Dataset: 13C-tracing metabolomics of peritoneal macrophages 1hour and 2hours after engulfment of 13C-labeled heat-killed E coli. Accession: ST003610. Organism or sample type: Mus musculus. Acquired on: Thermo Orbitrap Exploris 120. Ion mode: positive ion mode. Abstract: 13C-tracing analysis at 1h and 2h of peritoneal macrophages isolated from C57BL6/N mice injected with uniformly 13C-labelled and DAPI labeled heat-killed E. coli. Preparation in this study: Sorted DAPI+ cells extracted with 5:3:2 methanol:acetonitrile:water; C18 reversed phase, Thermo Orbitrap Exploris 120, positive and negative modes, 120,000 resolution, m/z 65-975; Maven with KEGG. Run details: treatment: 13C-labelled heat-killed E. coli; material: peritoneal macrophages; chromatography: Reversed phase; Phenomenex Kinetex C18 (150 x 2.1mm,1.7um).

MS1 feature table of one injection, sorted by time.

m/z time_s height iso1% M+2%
133.927 229 1.5e5 - -
266.938 229 1.2e5 - -
99.011 230 6.3e5 - -
283.910 230 4.8e5 - -
117.530 230 2.5e5 - -
242.884 230 1.4e5 - -
119.536 230 6.4e5 - -
201.976 230 5.0e5 - -
259.894 230 4.8e5 - -
199.975 230 3.6e5 - -
203.971 230 2.1e5 - -
173.030 230 1.6e5 - -
254.915 230 1.4e5 - -
280.915 230 3.8e5 - -
133.033 230 2.1e5 - -
249.957 230 1.4e5 - -
252.973 230 2.9e5 - -
96.011 230 1.6e5 - -
294.000 230 1.4e5 - -
112.967 230 1.2e5 - -
182.981 231 1.6e5 - -
213.946 231 1.3e5 - -
74.060 231 1.2e5 - -
78.500 231 1.0e5 - -
99.056 231 1.0e5 - -
199.029 231 2.4e5 - -
69.495 231 1.6e5 - -
83.038 231 1.1e5 - -
96.961 231 1.8e5 - -
98.016 231 1.8e5 - -
131.023 231 1.3e5 - -
250.973 231 1.3e5 - -
200.991 231 1.3e5 - -
91.008 232 2.0e5 - -
157.988 232 1.4e5 - -
72.937 232 1.4e5 - -
119.957 232 1.1e5 - -
114.961 232 9.9e4 - -
77.001 232 1.4e5 - -
157.994 232 1.1e5 - -
176.013 232 2.0e5 - -
160.984 232 1.5e5 - -
82.022 232 1.4e5 - -
184.989 232 1.1e5 - -
221.994 232 9.8e4 - -
195.102 232 9.8e4 - -
247.943 233 1.5e5 - -
135.970 233 7.7e4 - -
158.003 233 8.7e5 - -
181.996 233 1.8e5 - -
154.986 233 1.7e5 - -
329.160 233 8.2e4 - -
67.996 233 1.8e5 - -
175.492 233 1.2e5 - -
193.504 233 1.1e5 - -
166.983 233 9.7e4 - -
74.531 233 8.5e4 - -
156.994 233 8.4e4 - -
187.957 233 8.2e4 - -
167.013 233 6.3e5 - -
318.887 233 4.4e5 - -
120.526 233 8.7e4 - -
170.980 233 8.6e4 - -
172.006 234 3.4e5 - -
156.011 234 1.2e5 - -
92.006 234 8.9e4 - -
170.469 234 8.8e4 - -
97.992 234 8.5e4 - -
294.000 234 7.7e4 - -
100.014 234 4.2e5 - -
133.033 234 1.3e5 - -
146.973 234 9.1e4 - -
193.006 234 8.2e4 - -
235.000 234 7.9e4 - -
100.932 234 7.8e4 - -
113.518 234 1.3e5 - -
173.958 234 7.8e4 - -
145.985 234 8.0e4 - -
153.011 234 7.2e4 - -
74.096 235 1.2e5 - -
270.887 235 7.3e4 - -
341.924 235 7.0e4 - -
215.983 235 6.4e4 - -
172.991 235 1.0e5 - -
102.509 235 9.9e4 - -
92.522 235 9.2e4 - -
141.952 235 9.2e4 - -
312.943 235 7.6e4 - -
140.041 235 7.0e4 - -
138.480 235 2.9e5 - -
154.486 235 9.7e4 - -
163.991 235 3.1e5 - -
94.547 235 1.1e5 - -
214.004 235 6.0e4 - -
133.033 236 7.8e4 - -
175.012 236 6.0e4 - -
131.035 236 2.1e5 - -
191.001 236 1.6e5 - -
269.211 236 6.7e4 - -
114.558 236 6.6e4 - -
123.049 236 5.5e4 - -
193.989 236 7.0e4 - -
185.997 236 5.7e4 - -
120.037 237 7.7e4 - -
167.013 237 5.0e5 - -
135.970 237 8.6e4 - -
69.495 237 7.0e4 - -
386.874 237 6.7e4 - -
181.996 237 1.9e5 - -
101.012 237 1.3e5 - -
163.984 237 9.4e4 - -
161.494 237 7.7e4 - -
138.980 237 7.6e4 - -
288.919 237 5.6e4 - -
247.468 237 9.3e4 - -
112.021 237 9.0e4 - -
190.967 237 8.3e4 - -
199.013 237 7.6e4 - -
177.974 237 6.0e4 - -
174.128 237 6.0e4 - -
173.959 238 9.6e4 - -
78.500 238 7.7e4 - -
181.014 238 6.9e4 - -
131.035 238 1.8e5 - -
249.957 238 1.0e5 - -
125.536 238 9.9e4 - -
111.549 238 7.0e4 - -
172.995 238 6.3e4 - -
264.873 238 5.5e4 - -
182.993 238 5.3e4 - -
294.863 238 2.8e5 - -
285.894 238 2.6e5 - -
258.886 238 1.5e5 - -
261.465 238 9.0e4 - -
69.994 238 8.4e4 - -
88.076 238 5.7e4 - -
326.920 238 1.7e5 - -
72.937 238 1.4e5 - -
359.819 238 1.2e5 - -
120.526 238 9.5e4 - -
102.533 238 9.1e4 - -
86.006 238 7.3e4 - -
279.857 238 7.1e4 - -
127.967 238 7.1e4 - -
287.883 238 6.6e4 - -
120.536 238 6.0e4 - -
193.999 238 5.3e4 - -
147.970 239 6.7e5 - -
187.960 239 1.4e5 - -
295.871 239 1.2e5 - -
297.917 239 7.1e4 - -
195.993 239 8.7e5 - -
111.985 239 2.6e5 - -
182.980 239 1.3e5 - -
234.957 239 1.2e5 - -
148.472 239 7.5e4 - -
241.216 239 5.9e4 - -
121.023 239 5.6e4 - -
304.892 239 8.2e5 - -
112.528 239 4.0e5 - -
184.961 239 2.7e5 - -
320.884 239 1.4e5 - -
167.982 239 1.1e5 - -
89.003 239 1.1e5 - -
300.921 239 7.8e4 - -
166.954 239 6.6e4 - -
153.011 239 6.3e4 - -
137.964 239 5.4e4 - -
74.531 239 5.2e4 - -
185.984 239 5.1e4 - -
227.983 240 4.6e5 - -
242.035 240 2.4e5 - -
177.980 240 1.1e5 - -
184.989 240 8.6e4 - -
264.943 240 7.7e4 - -
156.994 240 7.2e4 - -
346.010 240 7.1e4 - -
128.951 240 8.5e5 - -
219.019 240 2.0e5 - -
204.967 240 4.4e5 - -
396.903 240 2.8e5 - -
131.035 240 1.6e5 - -
201.991 240 1.6e5 - -
277.860 240 1.6e5 - -
288.892 240 1.3e5 - -
161.494 240 9.9e4 - -
274.901 240 9.1e4 - -
238.462 240 8.2e4 - -
172.995 240 7.5e4 - -
155.978 240 7.1e4 - -
154.475 240 6.9e4 - -
214.004 240 6.8e4 - -
87.004 240 6.8e5 - -
355.876 240 1.2e5 - -
363.790 240 8.8e4 - -
213.946 240 8.4e4 - -
175.492 240 8.2e4 - -
249.957 240 7.1e4 - -
235.000 240 6.1e4 - -
193.989 240 4.5e4 - -
